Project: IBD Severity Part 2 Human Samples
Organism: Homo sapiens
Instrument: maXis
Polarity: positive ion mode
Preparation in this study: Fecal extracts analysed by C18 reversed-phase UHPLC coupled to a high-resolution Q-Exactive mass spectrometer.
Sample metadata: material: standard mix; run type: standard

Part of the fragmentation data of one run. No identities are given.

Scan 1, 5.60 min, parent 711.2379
#m/z	height
416.1023	100
398.0912	72
417.1021	16
399.0950	16
336.1201	9
418.1041	3
337.1238	2
434.1165	2
575.9929	1
420.1028	1

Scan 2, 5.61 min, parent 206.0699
#m/z	height
184.1123	100
56.9646	17
84.9608	16
103.0052	14
185.1145	14
82.9817	9
84.9959	8
196.1141	8
167.0719	8
116.0630	5

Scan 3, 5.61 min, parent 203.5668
#m/z	height
184.1129	100
185.1142	32
84.9605	28
156.0794	18
193.0470	16
118.0752	16
121.0780	14

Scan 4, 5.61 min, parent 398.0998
#m/z	height
334.0960	100
316.0866	91
298.0756	73
280.0661	31
258.0800	31
276.0903	30
294.1028	29
335.0980	25
336.1225	24
317.0865	24

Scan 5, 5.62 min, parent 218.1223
#m/z	height
184.1124	100
212.1075	46
162.0920	44
156.0804	17
185.1151	14
188.1071	13
172.1113	11
213.1100	7
134.0589	6
190.0847	6

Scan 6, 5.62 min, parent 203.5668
#m/z	height
184.1109	100
182.0960	19
198.0030	16
84.9585	15
103.0073	15

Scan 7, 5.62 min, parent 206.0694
#m/z	height
184.1114	100
84.9588	33
84.9971	22
185.1160	13
56.9649	12
103.0092	9
121.0171	7
196.1136	7
145.0169	7

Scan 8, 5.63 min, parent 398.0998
#m/z	height
334.0947	100
316.0847	89
298.0768	74
280.0669	36
276.0895	36
258.0809	34
294.1013	22
335.1046	16
336.1175	16
268.0988	14

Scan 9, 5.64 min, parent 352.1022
#m/z	height
268.0964	100
316.0852	35
334.0970	29
212.1071	21
298.0747	19
269.0992	14
276.0942	12
280.0668	12
286.1078	11
184.1127	11

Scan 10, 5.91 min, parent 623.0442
#m/z	height
540.0071	100
477.9886	34
558.0151	20
475.9929	18
455.9868	18
393.9725	16
415.9691	10
331.9544	10
541.0107	9
413.9839	8

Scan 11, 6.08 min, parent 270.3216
#m/z	height
186.2225	100
102.1285	11
187.2223	10
85.1021	6
184.2062	5
84.9578	5

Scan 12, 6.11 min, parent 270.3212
#m/z	height
186.2224	100
84.9596	12
187.2313	11
158.9266	7
188.2307	7
256.8885	6
102.1298	6
184.2072	6

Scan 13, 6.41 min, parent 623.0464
#m/z	height
540.0057	100
477.9895	33
558.0156	30
393.9682	16
475.9918	12
455.9899	12
415.9685	10
541.0135	10
331.9577	9
289.9398	8

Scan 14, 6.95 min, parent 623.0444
#m/z	height
540.0061	100
477.9880	39
558.0156	34
393.9716	22
415.9726	16
475.9973	15
455.9941	13
413.9788	12
541.0063	11
289.9434	9

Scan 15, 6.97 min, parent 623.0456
#m/z	height
540.0054	100
477.9912	36
558.0164	34
455.9858	20
475.9978	19
393.9700	15
541.0096	13
415.9705	12
413.9764	10
353.9584	8

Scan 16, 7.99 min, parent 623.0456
#m/z	height
540.0083	100
477.9893	31
558.0151	28
475.9947	16
413.9766	14
393.9730	13
541.0079	13
455.9898	13
415.9739	12
331.9502	8

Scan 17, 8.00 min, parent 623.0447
#m/z	height
540.0069	100
558.0175	32
477.9909	31
393.9735	18
455.9904	17
475.9951	15
331.9532	12
541.0035	11
351.9581	10
413.9749	10

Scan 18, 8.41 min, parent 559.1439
#m/z	height
224.0612	100
358.0731	88

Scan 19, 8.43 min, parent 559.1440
#m/z	height
227.0359	100
357.0645	83
301.0595	75
225.0558	73
226.0488	62
184.9791	50
358.0662	50
288.0044	49

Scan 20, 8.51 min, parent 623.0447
#m/z	height
540.0077	100
558.0164	45
477.9897	42
455.9859	23
393.9712	22
475.9932	15
541.0123	11
413.9774	9
415.9743	9
354.9386	7

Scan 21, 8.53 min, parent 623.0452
#m/z	height
540.0082	100
558.0182	42
477.9916	38
475.9927	28
393.9713	19
455.9835	19
413.9744	16
541.0060	16
415.9722	11
559.0229	11

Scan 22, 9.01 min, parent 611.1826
#m/z	height
355.0707	100
356.0687	39
357.0705	35
223.0652	33
285.0108	33
299.0643	32
371.1010	30
73.0463	20
225.0445	16
224.0645	15

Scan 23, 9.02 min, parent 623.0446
#m/z	height
540.0074	100
558.0205	36
477.9917	29
393.9721	20
355.0708	17
331.9539	17
455.9902	14
475.9900	12
541.0057	11
223.0676	10

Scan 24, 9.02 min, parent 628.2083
#m/z	height
355.0710	100
356.0701	57
223.0626	54
299.0642	41
357.0659	29
359.0286	26
285.0138	25
371.1008	19
281.0499	18
297.0854	15

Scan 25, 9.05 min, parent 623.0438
#m/z	height
623.0347	100
540.0059	98
558.0192	31
455.9853	25
415.9710	23
477.9921	22
393.9719	21
475.9933	19
541.0082	16
351.9605	11

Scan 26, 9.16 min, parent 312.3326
#m/z	height
102.0897	100
93.0704	63
69.0697	55
74.0606	54
85.0995	51
86.0606	47
88.0794	45
97.1006	43

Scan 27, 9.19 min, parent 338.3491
#m/z	height
83.0857	100
69.0702	79
97.1012	67
95.0868	45
111.0799	42
93.0701	38
135.1173	38
114.0924	37
86.0594	36
107.0854	35

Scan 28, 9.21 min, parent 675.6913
#m/z	height
338.3425	100
321.3152	26
339.3458	23
303.3038	17
322.3177	6
111.1174	6
109.1008	5
304.3099	5
83.0853	4
340.3489	4

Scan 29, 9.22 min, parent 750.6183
#m/z	height
413.2664	100
414.2689	16
360.3213	10
415.2711	8
263.1359	5

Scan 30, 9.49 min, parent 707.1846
#m/z	height
223.0629	100
355.0699	97
299.0548	79
373.0961	73
357.0752	70
184.8847	64
703.5362	61
301.0585	60
343.0200	55
283.0527	54
